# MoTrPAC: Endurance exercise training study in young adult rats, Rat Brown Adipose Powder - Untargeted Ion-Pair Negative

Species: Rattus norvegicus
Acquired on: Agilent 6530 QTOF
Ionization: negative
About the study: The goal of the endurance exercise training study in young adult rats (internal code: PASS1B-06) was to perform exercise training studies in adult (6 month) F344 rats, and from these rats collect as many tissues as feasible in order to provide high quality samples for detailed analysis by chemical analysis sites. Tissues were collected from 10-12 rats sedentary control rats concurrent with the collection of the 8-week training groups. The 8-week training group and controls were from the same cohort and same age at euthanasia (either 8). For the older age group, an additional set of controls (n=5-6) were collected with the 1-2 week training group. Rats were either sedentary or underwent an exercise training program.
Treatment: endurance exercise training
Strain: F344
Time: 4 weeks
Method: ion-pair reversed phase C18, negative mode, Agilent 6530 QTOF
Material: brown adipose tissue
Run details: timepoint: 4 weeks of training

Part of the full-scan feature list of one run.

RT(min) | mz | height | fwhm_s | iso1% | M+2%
2.23 | 457.180 | 3.4e3 | 10 | - | -
2.23 | 469.134 | 3.3e3 | 10 | - | -
2.23 | 501.145 | 2.7e3 | 8 | - | -
2.23 | 454.213 | 2.7e3 | 6 | - | -
2.23 | 551.139 | 2.4e3 | 11 | - | -
2.23 | 473.061 | 2.4e3 | 12 | - | -
2.23 | 622.211 | 2.3e3 | 7 | - | -
2.23 | 715.282 | 2.2e3 | 7 | - | -
2.23 | 604.239 | 2.2e3 | 6 | - | -
2.24 | 451.164 | 3.6e3 | 7 | - | -
2.24 | 469.139 | 3.4e3 | 11 | - | -
2.24 | 471.130 | 2.4e3 | 7 | - | -
2.24 | 533.170 | 2.4e3 | 9 | - | -
2.26 | 325.042 | 7.4e3 | 9 | - | -
2.28 | 236.003 | 3.4e3 | 14 | - | -
2.28 | 326.988 | 3.1e3 | 12 | - | -
2.28 | 380.091 | 3.0e3 | 13 | - | -
2.28 | 290.944 | 2.5e3 | 4 | - | -
2.29 | 463.012 | 3.7e3 | 6 | - | -
2.29 | 424.139 | 3.5e3 | 11 | - | -
2.29 | 374.996 | 3.3e3 | 7 | - | -
2.29 | 108.021 | 2.5e3 | 13 | - | -
2.29 | 710.048 | 2.2e3 | 4 | - | -
2.31 | 470.056 | 6.3e3 | 12 | - | -
2.31 | 534.084 | 4.6e3 | 7 | - | -
2.31 | 628.045 | 3.6e3 | 7 | - | -
2.31 | 458.102 | 3.6e3 | 13 | - | -
2.31 | 395.096 | 3.4e3 | 4 | - | -
2.31 | 456.997 | 2.6e3 | 6 | - | -
2.31 | 610.075 | 2.6e3 | 8 | - | -
2.33 | 464.038 | 4.7e3 | 6 | - | -
2.33 | 605.159 | 4.4e3 | 14 | - | -
2.33 | 371.083 | 3.0e3 | 19 | - | -
2.33 | 599.143 | 2.9e3 | 18 | 62 | -
2.33 | 218.111 | 2.7e3 | 24 | - | -
2.33 | 547.149 | 2.6e3 | 14 | - | -
2.34 | 478.141 | 3.8e3 | 14 | - | -
2.34 | 390.051 | 3.4e3 | 18 | - | -
2.34 | 517.139 | 3.1e3 | 18 | - | -
2.34 | 619.113 | 2.5e3 | 17 | - | -
2.34 | 611.176 | 2.4e3 | 13 | - | -
2.34 | 303.943 | 2.2e3 | 21 | - | -
2.36 | 612.203 | 7.4e3 | 10 | - | -
2.36 | 600.249 | 5.2e3 | 11 | - | -
2.36 | 115.921 | 4.9e3 | 16 | - | -
2.36 | 513.229 | 4.8e3 | 9 | - | -
2.36 | 461.122 | 4.5e3 | 11 | - | -
2.36 | 694.207 | 4.0e3 | 12 | - | -
2.36 | 688.186 | 3.8e3 | 10 | - | -
2.36 | 614.199 | 3.0e3 | 14 | - | -
2.36 | 759.257 | 2.8e3 | 7 | - | -
2.36 | 457.126 | 2.2e3 | 16 | - | -
2.38 | 530.199 | 1.1e4 | 9 | - | -
2.38 | 215.065 | 7.3e3 | 10 | - | -
2.38 | 671.322 | 7.0e3 | 9 | 30 | -
2.38 | 536.219 | 6.1e3 | 8 | 26 | 51
2.38 | 532.196 | 5.4e3 | 9 | 45 | -
2.38 | 379.119 | 5.2e3 | 9 | - | -
2.38 | 570.143 | 5.1e3 | 9 | 46 | -
2.38 | 270.005 | 4.9e3 | 12 | - | -
2.38 | 818.380 | 4.8e3 | 8 | 48 | -
2.38 | 741.192 | 4.0e3 | 8 | 42 | 60
2.38 | 535.109 | 4.0e3 | 16 | - | -
2.38 | 606.184 | 3.8e3 | 9 | - | -
2.38 | 613.311 | 3.1e3 | 5 | - | -
2.38 | 435.240 | 3.1e3 | 6 | - | -
2.38 | 677.342 | 3.0e3 | 8 | - | -
2.38 | 453.198 | 3.0e3 | 7 | - | -
2.38 | 606.276 | 2.8e3 | 8 | - | -
2.38 | 618.223 | 2.7e3 | 11 | - | -
2.38 | 567.189 | 2.5e3 | 11 | - | -
2.38 | 528.198 | 2.3e3 | 9 | - | -
2.38 | 441.257 | 2.3e3 | 6 | - | -
2.38 | 752.344 | 2.2e3 | 4 | - | -
2.39 | 736.376 | 1.1e4 | 6 | 33 | -
2.39 | 607.292 | 1.0e4 | 7 | - | -
2.39 | 454.216 | 1.0e4 | 7 | 28 | 27
2.39 | 754.348 | 8.3e3 | 7 | 37 | 45
2.39 | 742.396 | 8.2e3 | 8 | 33 | -
2.39 | 683.276 | 8.0e3 | 8 | 36 | 54
2.39 | 417.065 | 7.7e3 | 13 | 25 | -
2.39 | 595.338 | 7.6e3 | 8 | 26 | -
2.39 | 549.215 | 6.4e3 | 9 | - | -
2.39 | 136.108 | 5.9e3 | 9 | - | -
2.39 | 423.083 | 5.8e3 | 11 | 29 | -
2.39 | 588.115 | 5.8e3 | 9 | 47 | 59
2.39 | 760.368 | 5.5e3 | 6 | 33 | 51
2.39 | 452.211 | 4.9e3 | 6 | - | -
2.39 | 383.142 | 4.7e3 | 8 | 31 | 41
2.39 | 889.453 | 4.5e3 | 6 | 49 | -
2.39 | 609.288 | 4.5e3 | 6 | - | -
2.39 | 836.352 | 4.3e3 | 8 | 39 | 45
2.39 | 558.164 | 4.2e3 | 7 | 41 | -
2.39 | 907.425 | 4.1e3 | 6 | 55 | 45
2.39 | 714.246 | 4.1e3 | 9 | 62 | 61
2.39 | 689.295 | 3.9e3 | 8 | - | -
2.39 | 748.326 | 3.6e3 | 7 | - | -
2.39 | 895.473 | 3.6e3 | 6 | - | -
2.39 | 588.211 | 3.5e3 | 10 | - | -
2.39 | 702.291 | 3.3e3 | 8 | - | -
